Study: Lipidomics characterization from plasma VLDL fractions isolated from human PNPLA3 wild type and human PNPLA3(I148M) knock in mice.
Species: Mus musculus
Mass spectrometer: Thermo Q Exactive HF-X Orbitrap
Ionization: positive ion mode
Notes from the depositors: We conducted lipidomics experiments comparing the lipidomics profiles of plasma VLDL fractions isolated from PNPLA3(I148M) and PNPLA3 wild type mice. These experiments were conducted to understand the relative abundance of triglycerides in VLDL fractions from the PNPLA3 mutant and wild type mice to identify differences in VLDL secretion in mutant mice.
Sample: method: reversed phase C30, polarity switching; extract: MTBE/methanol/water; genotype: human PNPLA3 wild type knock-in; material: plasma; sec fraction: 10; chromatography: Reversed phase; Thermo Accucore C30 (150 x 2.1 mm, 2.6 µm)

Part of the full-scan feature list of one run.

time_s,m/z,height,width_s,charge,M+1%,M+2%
1327,266.173,3.2e5,66,-,-,-
1327,646.669,1.9e5,39,-,-,-
1327,207.149,1.7e5,26,-,-,-
1327,249.156,1.6e5,44,-,-,-
1327,547.289,1.5e5,9,-,-,-
1328,730.660,1.8e5,20,-,-,-
1328,357.152,1.2e5,5,-,-,-
1329,615.619,1.7e5,28,-,-,-
1329,345.188,1.7e5,31,-,-,-
1329,243.157,1.7e5,29,-,-,-
1329,262.050,1.7e5,19,-,-,-
1329,522.508,1.6e5,31,-,-,-
1329,214.180,1.4e5,12,-,-,-
1329,1155.156,1.4e5,8,-,-,-
1329,343.224,1.4e5,11,-,-,-
1330,910.826,3.2e5,4,1,53,-
1330,705.695,1.7e5,11,-,-,-
1330,494.477,1.5e5,6,-,-,-
1330,577.513,1.4e5,5,-,-,-
1330,470.396,1.3e5,5,-,-,-
1331,757.693,1.6e5,20,-,-,-
1332,859.762,2.3e5,48,-,-,-
1333,875.755,2.2e5,49,-,-,-
1333,769.693,2.1e5,6,-,-,-
1333,453.325,1.8e5,31,-,-,-
1334,761.671,3.1e5,63,-,-,-
1334,739.574,3.0e5,62,1,47,-
1334,311.256,2.0e5,37,-,-,-
1334,241.202,1.7e5,16,-,-,-
1334,360.323,1.5e5,6,-,-,-
1334,277.202,1.4e5,25,-,-,-
1334,229.105,1.4e5,7,-,-,-
1334,374.303,4.2e5,86,-,-,-
1334,325.260,1.6e5,11,-,-,-
1336,430.364,2.9e5,105,-,-,-
1336,522.508,1.6e5,5,-,-,-
1337,409.312,3.7e5,63,-,-,-
1337,918.849,3.1e5,8,1,65,-
1337,739.704,2.0e5,43,-,-,-
1337,582.565,1.7e5,22,-,-,-
1337,248.112,1.6e5,12,-,-,-
1337,554.533,1.4e5,14,-,-,-
1337,320.147,1.3e5,10,-,-,-
1338,668.618,2.2e5,38,-,-,-
1338,227.187,1.8e5,9,-,-,-
1338,222.171,1.7e5,20,-,-,-
1338,983.983,1.6e5,7,-,-,-
1338,341.157,1.6e5,21,-,-,-
1339,892.833,3.7e5,6,1,69,-
1339,770.690,3.1e5,30,-,-,-
1339,674.701,2.0e5,51,-,-,-
1339,279.144,1.9e5,45,-,-,-
1339,944.864,1.8e5,5,-,-,-
1339,255.218,1.7e5,26,-,-,-
1339,577.513,1.7e5,8,-,-,-
1339,272.186,1.7e5,26,-,-,-
1339,271.176,1.5e5,19,-,-,-
1339,857.879,1.4e5,13,-,-,-
1339,238.191,1.3e5,10,-,-,-
1339,211.144,1.3e5,6,-,-,-
1340,743.678,2.6e5,62,-,-,-
1340,836.808,2.5e5,5,-,-,-
1340,212.149,2.5e5,86,-,-,-
1340,419.315,1.7e5,22,-,-,-
1340,872.771,1.4e5,7,-,-,-
1341,771.673,1.7e5,10,-,-,-
1341,705.694,1.6e5,7,-,-,-
1341,1077.161,1.5e5,12,-,-,-
1341,354.285,1.4e5,8,-,-,-
1342,729.760,2.1e5,53,-,-,-
1342,834.847,1.6e5,6,-,-,-
1342,494.477,1.6e5,8,-,-,-
1343,888.838,3.0e5,5,-,-,-
1343,301.126,1.6e5,36,-,-,-
1343,496.385,1.5e5,7,-,-,-
1343,432.281,1.5e5,16,-,-,-
1343,240.108,1.4e5,12,-,-,-
1343,958.881,4.0e5,14,1,65,-
1343,725.688,2.5e5,127,-,-,-
1343,750.753,2.3e5,47,-,-,-
1343,751.633,2.2e5,58,-,-,-
1343,1012.015,1.8e5,35,-,-,-
1343,829.849,1.8e5,17,-,-,-
1343,610.596,1.7e5,31,-,-,-
1343,288.130,1.6e5,7,-,-,-
1343,876.760,1.6e5,8,-,-,-
1344,694.690,2.6e5,147,-,-,-
1344,409.198,2.2e5,61,-,-,-
1344,244.140,1.9e5,31,-,-,-
1344,740.703,1.9e5,18,-,-,-
1344,365.192,1.7e5,5,-,-,-
1344,214.180,1.7e5,11,-,-,-
1344,524.367,1.5e5,16,-,-,-
1344,311.145,1.3e5,9,-,-,-
1345,785.689,3.9e5,73,-,-,-
1345,866.817,3.0e5,5,1,65,-
1345,321.264,2.3e5,33,-,-,-
1345,1013.996,2.1e5,21,-,-,-
1345,791.690,1.7e5,28,-,-,-
1346,759.673,4.4e5,65,-,-,-
